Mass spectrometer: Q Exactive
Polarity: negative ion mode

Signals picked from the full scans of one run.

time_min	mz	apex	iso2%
9.50	438.024	4.5e4	-
9.51	375.014	4.5e5	-
9.51	361.058	3.6e5	-
9.51	557.058	2.7e5	-
9.51	357.027	2.7e5	-
9.53	73.029	6.2e5	-
9.53	161.046	6.0e5	-
9.53	389.014	5.4e5	-
9.53	407.065	5.1e5	-
9.55	550.061	2.8e5	-
9.55	254.992	7.6e4	-
9.55	377.044	2.4e5	-
9.55	536.079	2.3e5	-
9.57	412.064	5.3e4	-
9.58	373.030	6.6e5	-
9.58	394.068	5.5e5	-
9.58	323.063	5.4e5	-
9.58	390.051	3.2e5	-
9.58	383.050	2.9e5	-
9.58	245.032	2.8e5	-
9.58	533.063	2.2e5	-
9.60	104.036	6.2e5	-
9.60	390.082	5.7e5	3
9.60	74.025	5.7e5	-
9.60	157.015	4.8e5	-
9.60	396.068	3.8e5	-
9.60	364.042	2.1e5	-
9.60	346.048	1.6e5	-
9.62	533.116	4.7e4	-
9.63	408.060	5.1e5	-
9.63	110.025	4.9e5	-
9.63	732.142	3.5e5	-
9.63	128.007	2.1e5	-
9.63	409.100	1.2e5	-
9.65	103.004	3.5e5	-
9.65	261.062	1.9e5	-
9.65	233.031	1.8e5	-
9.65	228.064	1.6e5	-
9.65	348.047	1.6e5	-
9.65	321.047	1.4e5	-
9.68	174.975	2.7e5	-
9.68	130.015	2.6e5	-
9.68	229.000	1.7e5	-
9.68	551.070	1.3e5	-
9.68	324.066	1.1e5	-
9.68	573.150	1.1e5	-
9.70	306.077	3.5e5	-
9.70	344.061	5.4e5	-
9.70	88.004	5.0e5	-
9.70	349.042	4.6e5	-
9.70	193.036	4.4e5	-
9.70	387.068	4.3e5	-
9.70	311.062	3.4e5	-
9.70	167.036	2.3e5	-
9.70	344.049	1.3e5	-
9.70	556.108	1.2e5	-
9.70	520.080	9.2e4	-
9.70	409.064	8.9e4	-
9.70	662.103	8.3e4	-
9.70	385.267	8.3e4	-
9.73	339.058	5.4e5	-
9.73	122.985	5.0e5	-
9.73	190.036	4.9e5	-
9.73	147.043	4.4e5	-
9.73	152.012	4.2e5	-
9.73	280.036	2.3e5	-
9.73	322.079	2.0e5	-
9.73	355.053	1.5e5	-
9.73	265.057	1.4e5	-
9.73	116.035	1.4e5	-
9.73	283.265	1.2e5	-
9.73	320.063	1.2e5	-
9.73	229.060	1.2e5	-
9.73	402.050	9.8e4	-
9.73	230.031	9.1e4	-
9.73	537.091	9.0e4	-
9.73	406.081	7.4e4	-
9.74	688.216	1.8e5	-
9.74	476.166	4.9e4	-
9.75	119.035	6.6e5	-
9.75	717.194	6.4e5	-
9.75	318.052	3.5e5	-
9.75	372.039	3.0e5	-
9.75	218.036	2.8e5	-
9.75	168.028	2.7e5	-
9.75	337.042	1.9e5	-
9.75	149.046	1.8e5	-
9.75	100.041	1.7e5	-
9.75	81.046	1.6e5	-
9.75	129.031	1.5e5	-
9.75	425.086	1.4e5	-
9.75	265.020	1.4e5	-
9.75	354.066	1.2e5	-
9.75	237.125	1.1e5	-
9.75	334.048	1.1e5	-
9.75	438.070	1.1e5	-
9.75	256.237	1.1e5	-
9.75	306.056	9.0e4	-
9.75	292.068	8.3e4	-
9.75	278.003	8.1e4	-
9.75	332.063	7.4e4	-
9.75	304.068	7.1e4	-
9.75	338.073	6.6e4	-
9.77	367.034	6.8e4	-
9.77	145.999	4.7e5	-
9.77	174.013	1.9e5	-
9.77	317.033	1.8e5	-
9.77	315.082	1.6e5	-
9.77	138.020	1.1e5	-
9.77	225.065	1.1e5	-
9.77	293.176	1.1e5	-
9.77	84.009	1.0e5	-
9.77	258.062	9.8e4	-
9.77	365.126	6.9e4	-
9.80	242.080	3.9e5	-
9.80	121.030	3.7e5	-
9.80	245.063	3.0e5	-
9.80	165.020	2.8e5	-
9.80	95.962	2.1e5	-
9.80	91.022	1.8e5	-
9.80	238.979	1.6e5	-
9.80	247.094	1.3e5	-
9.80	129.056	1.1e5	-
9.80	226.049	9.7e4	-
9.80	392.097	9.6e4	-
9.80	659.235	7.1e4	-
9.80	369.068	7.1e4	-
9.80	366.869	6.1e4	-
9.80	527.126	5.1e4	-
9.82	146.094	3.3e5	-
9.82	143.108	1.5e5	-
9.82	489.070	1.3e5	-
9.82	230.067	8.5e4	-
9.82	454.102	7.1e4	-
9.82	536.102	5.9e4	-
9.82	232.083	5.8e4	-
9.82	309.047	5.4e4	-
9.82	240.052	5.4e4	-
9.82	493.063	4.9e4	-
9.82	345.065	4.5e4	-
9.85	78.959	6.5e5	-
9.85	174.961	6.4e5	-
9.85	278.999	3.1e5	-
9.85	116.983	2.4e5	-
9.85	248.974	2.4e5	-
9.85	203.020	1.6e5	-
9.85	200.025	1.4e5	-
9.85	374.087	1.3e5	-
9.85	279.054	1.2e5	-
9.85	114.056	1.2e5	-
9.85	102.020	1.1e5	-
9.85	190.951	8.7e4	-
9.85	533.139	7.2e4	-
9.85	427.126	7.0e4	-
9.85	367.241	6.8e4	-
9.85	343.092	6.7e4	-
9.85	301.066	5.9e4	-
9.85	330.981	5.9e4	-
9.85	476.082	5.9e4	-
9.85	385.037	5.6e4	-
9.85	379.070	5.2e4	-
9.85	373.058	5.2e4	-
9.85	366.859	5.0e4	-
9.85	410.113	4.6e4	-
9.85	312.086	4.6e4	-
9.85	249.062	4.5e4	-
9.85	279.061	4.5e4	-
9.87	261.073	2.2e5	-
9.87	88.988	2.1e5	-
9.87	146.018	1.5e5	-
9.87	302.052	1.2e5	-
9.87	131.046	9.2e4	-
9.87	315.097	6.4e4	-
9.87	226.049	6.2e4	-
9.87	226.997	5.3e4	-
9.87	272.054	5.2e4	-
9.87	230.031	4.8e4	-
9.89	360.027	8.6e4	-
9.90	300.050	3.4e5	-
9.90	330.046	1.4e5	-
9.90	96.009	1.2e5	-
9.90	206.031	1.2e5	-
9.90	334.126	1.1e5	-
9.90	491.129	1.0e5	-
9.90	100.986	9.9e4	-
9.90	115.077	9.8e4	-
9.90	308.063	8.5e4	-
9.90	915.209	8.4e4	-
9.90	551.070	7.2e4	-
9.90	390.999	7.1e4	-
9.90	304.069	6.8e4	-
9.90	436.082	6.4e4	-
9.90	421.081	6.1e4	-
9.90	361.059	6.1e4	-
9.90	307.048	5.4e4	-
9.92	550.118	4.5e5	-
9.92	568.131	2.8e5	15
9.92	88.041	2.4e5	-
9.92	909.221	2.2e5	-
9.92	156.031	1.3e5	-
9.92	363.058	1.1e5	-
9.92	558.067	1.1e5	-
9.92	237.125	1.1e5	-
9.92	366.069	9.1e4	-
9.92	389.085	4.5e4	-
9.95	435.079	3.3e5	-
9.95	116.983	3.1e5	-
9.95	461.075	2.3e5	-
9.95	161.046	1.6e5	-
9.95	142.051	1.5e5	-
9.95	261.062	1.3e5	-
9.95	102.020	1.1e5	-
9.95	381.084	7.1e4	-
9.95	233.155	6.5e4	-
9.95	371.043	5.1e4	-
9.95	367.235	4.5e4	-
9.97	348.075	6.9e4	-
9.97	551.122	9.7e4	-
9.97	566.115	9.6e4	-
9.97	358.059	5.3e4	-
9.99	382.081	1.6e5	-
10.00	389.035	1.6e5	-
10.00	175.050	1.4e5	-
10.00	409.009	1.4e5	-
10.00	477.070	1.1e5	-
10.00	530.105	1.0e5	-
10.00	364.070	8.7e4	-
10.00	143.035	8.5e4	-
10.00	144.031	8.1e4	-
10.00	388.034	7.7e4	-
10.00	385.089	7.3e4	-
10.00	125.036	5.7e4	-
10.02	410.059	1.3e5	-
10.02	189.005	9.9e4	-
10.02	188.982	8.9e4	-
10.02	369.022	8.0e4	-
10.02	460.079	7.6e4	-
10.02	343.021	7.4e4	-
10.02	219.034	7.0e4	-
10.02	362.027	6.8e4	-
10.02	394.081	6.3e4	-
10.02	121.041	6.0e4	-
10.02	487.100	5.4e4	-
10.02	453.089	4.7e4	-
10.02	241.218	4.5e4	-
10.04	363.035	4.1e5	-
10.04	234.026	3.9e5	-
10.04	114.020	2.3e5	-
10.04	191.088	9.0e4	-
10.04	87.007	8.3e4	-
10.04	385.016	7.1e4	-
10.04	82.030	6.7e4	-
10.04	157.087	6.2e4	-
10.04	355.025	5.6e4	-
10.07	112.988	5.1e5	-
10.07	427.027	2.9e5	-
10.07	191.011	2.1e5	-
10.07	327.034	1.2e5	-
10.07	407.045	1.1e5	-
10.07	84.009	1.1e5	-
10.07	143.072	9.8e4	-
10.07	397.070	8.8e4	-
10.07	206.031	8.1e4	-
10.07	213.002	6.7e4	-
10.09	495.081	1.0e5	-
10.09	376.058	1.7e5	-
10.09	78.959	1.6e5	-
10.09	267.073	1.3e5	-
10.09	249.062	1.2e5	-
10.09	147.024	1.0e5	-
10.09	346.057	8.9e4	-
10.09	409.099	8.7e4	-
10.09	123.902	7.8e4	-
10.09	93.035	5.8e4	-
10.09	319.032	5.6e4	-
10.09	453.016	5.1e4	-
10.09	418.044	4.6e4	-
10.12	259.023	1.3e5	-
10.12	428.028	8.6e4	-
10.12	112.999	7.9e4	-
10.12	125.025	6.9e4	-
10.12	527.107	6.7e4	-
10.12	189.041	6.3e4	-
10.12	785.125	6.0e4	-
10.12	101.036	6.0e4	-
10.12	128.007	5.3e4	-
10.14	320.057	1.3e5	-
10.14	411.061	4.5e4	-
10.14	534.123	5.3e5	-
10.14	381.048	5.0e5	-
10.14	279.053	2.7e5	-
10.14	103.004	2.4e5	-
10.14	318.053	1.9e5	-
10.14	360.047	1.9e5	-
10.14	334.047	1.8e5	-
10.14	175.043	1.8e5	-
10.14	307.048	1.7e5	-
10.14	406.044	1.1e5	-
10.14	447.992	9.6e4	-
10.14	385.089	9.0e4	-
10.14	304.068	8.7e4	-
10.14	130.088	8.3e4	-
10.14	154.015	7.6e4	-
10.14	551.070	6.0e4	-
10.14	364.040	6.0e4	-
10.14	330.980	5.6e4	-
10.14	394.081	5.4e4	-
10.14	230.987	5.4e4	-
10.14	274.057	4.8e4	-
10.14	288.976	4.7e4	-
10.14	156.031	4.6e4	-
10.16	318.084	7.9e4	-
10.17	159.030	4.9e4	-
10.19	80.965	8.8e4	-
10.19	313.045	7.4e4	-
10.19	965.180	7.4e4	-
10.19	115.040	7.0e4	-
10.19	529.085	6.7e4	-
10.19	144.031	6.2e4	-
10.19	109.041	5.2e4	-
10.19	523.075	4.8e4	-
10.22	147.024	1.9e5	-
10.22	331.049	1.6e5	-
10.22	147.036	1.5e5	-
10.22	471.026	1.2e5	-
10.22	111.020	1.2e5	-
10.22	129.024	1.2e5	-
10.22	145.051	7.3e4	-
10.22	141.020	5.0e4	-
10.24	339.058	5.2e5	-
10.24	166.044	1.7e5	-
10.24	175.089	1.6e5	-
10.24	129.025	1.1e5	-
10.24	143.072	7.4e4	-
10.24	295.068	5.5e4	-
10.24	235.027	4.8e4	-
10.24	103.040	4.5e4	-
10.24	235.046	4.5e4	-
10.27	426.071	2.1e5	-
10.27	345.024	1.9e5	-
10.27	258.039	1.3e5	-
10.27	804.094	1.2e5	-
10.27	323.029	7.8e4	-
10.27	789.146	6.7e4	-
10.27	137.025	6.4e4	-
10.27	242.080	5.3e4	-
10.29	365.054	5.5e5	-
10.29	613.144	2.5e5	-
10.29	397.044	1.0e5	-
10.29	346.047	8.0e4	-
10.29	505.065	5.7e4	-
10.29	412.052	5.0e4	-
10.29	381.033	4.8e4	-
10.29	635.044	4.4e4	-
10.29	191.011	3.3e5	-
10.29	395.029	2.5e5	-
10.29	168.991	2.2e5	-
10.29	364.058	1.3e5	-
10.29	601.037	9.8e4	-
10.29	137.034	9.0e4	-
10.29	202.073	8.9e4	-
10.29	289.021	8.4e4	-
10.29	184.048	6.6e4	-
10.29	424.065	5.1e4	-
10.29	233.155	4.8e4	-
10.29	86.987	4.6e4	-
10.31	443.015	4.4e5	-
10.31	461.025	1.3e5	-
10.31	602.136	5.2e4	-
10.32	361.018	5.7e5	-
10.32	425.004	4.1e5	-
10.32	127.999	4.1e5	-
10.32	379.030	3.7e5	-
10.32	403.063	3.0e5	-
10.32	76.970	2.9e5	-
10.32	421.073	2.6e5	-
10.32	303.036	2.4e5	-
10.32	112.012	2.2e5	-
10.32	628.060	2.2e5	-
10.32	820.088	1.3e5	-
10.32	134.047	1.3e5	-
10.32	138.020	1.2e5	-
10.32	275.041	1.2e5	-
10.32	189.005	1.1e5	-
10.32	617.034	9.8e4	-
10.32	440.999	9.7e4	-
10.32	139.026	7.4e4	-
10.32	342.077	7.3e4	-
10.32	336.047	6.6e4	-
10.32	335.027	5.5e4	-
10.32	564.961	5.4e4	-
10.32	317.016	4.8e4	-
10.32	324.066	4.6e4	-
10.34	291.084	1.0e5	-
10.34	425.074	6.4e4	-
10.34	436.055	6.3e4	-
10.34	217.016	2.8e5	-
10.34	755.082	2.0e5	-
10.34	113.036	1.8e5	-
10.34	96.978	1.3e5	-
